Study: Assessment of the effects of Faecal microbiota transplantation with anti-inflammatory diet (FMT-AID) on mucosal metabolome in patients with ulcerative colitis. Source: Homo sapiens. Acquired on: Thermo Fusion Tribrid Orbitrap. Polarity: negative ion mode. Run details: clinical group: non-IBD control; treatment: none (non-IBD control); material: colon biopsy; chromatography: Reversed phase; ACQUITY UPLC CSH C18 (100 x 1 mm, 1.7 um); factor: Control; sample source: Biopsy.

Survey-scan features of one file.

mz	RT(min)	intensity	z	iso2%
536.8231	12.93	7.3e3	-	-
162.9337	12.93	7.0e3	-	-
91.0012	12.96	3.2e4	-	-
91.0131	12.96	1.8e4	-	-
667.0925	12.96	9.7e3	-	-
343.8673	12.96	9.0e3	-	-
227.1290	12.96	6.6e3	-	-
185.9161	12.98	5.0e3	-	-
174.9605	13.01	9.0e3	-	-
207.0147	13.01	8.7e3	-	-
183.0662	13.01	8.0e3	-	-
283.9028	13.01	7.9e3	-	-
505.8361	13.01	7.6e3	-	-
628.0566	13.01	7.3e3	-	-
96.9614	13.01	6.8e3	-	-
164.0716	13.01	5.7e3	-	-
153.0556	13.01	5.4e3	-	-
137.8989	13.04	7.5e3	-	-
85.0293	13.04	6.9e3	-	-
167.0713	13.04	6.6e3	-	-
489.5715	13.04	6.6e3	-	-
109.0293	13.04	5.4e3	-	-
587.0301	13.10	8.6e3	-	-
105.0189	13.10	8.3e3	-	-
191.0197	13.10	5.3e3	-	-
154.9749	13.13	2.0e4	-	-
174.9602	13.13	8.1e3	-	-
136.8629	13.16	1.4e4	-	-
91.0054	13.19	5.1e4	-	-
170.9442	13.19	8.8e3	-	-
160.0695	13.19	7.4e3	-	-
105.0186	13.19	6.5e3	-	-
361.8725	13.19	6.1e3	-	-
154.9747	13.25	1.9e4	-	-
89.0336	13.28	1.5e4	-	-
188.9332	13.34	7.6e3	-	-
375.8442	13.34	7.5e3	-	-
236.8780	13.34	6.1e3	-	-
283.2645	13.34	6.0e3	-	-
239.1290	13.37	6.3e3	-	-
90.9936	13.40	4.0e4	-	-
174.9605	13.40	8.6e3	-	-
174.9301	13.40	7.8e3	-	-
105.0190	13.43	1.1e4	-	-
127.0035	13.46	6.2e3	-	-
146.9232	13.49	2.8e4	-	-
91.0130	13.49	2.8e4	-	-
90.9945	13.49	2.7e4	-	-
162.0488	13.49	7.5e3	-	-
114.0559	13.52	6.2e3	-	-
139.0148	13.55	6.5e3	-	-
111.0450	13.58	6.1e3	-	-
309.8797	13.58	5.6e3	-	-
393.8497	13.58	5.2e3	-	-
249.9641	13.58	4.8e3	-	-
167.0349	13.61	5.8e3	-	-
213.1133	13.61	5.0e3	-	-
330.8994	13.64	5.6e3	-	-
197.0819	13.64	5.1e3	-	-
587.0301	13.70	7.1e3	-	-
198.8853	13.70	5.4e3	-	-
90.9938	13.73	3.9e4	-	-
286.9124	13.73	5.6e3	-	-
135.8946	13.76	5.8e3	-	-
211.9082	13.79	5.6e3	-	-
91.0134	13.88	3.7e4	-	-
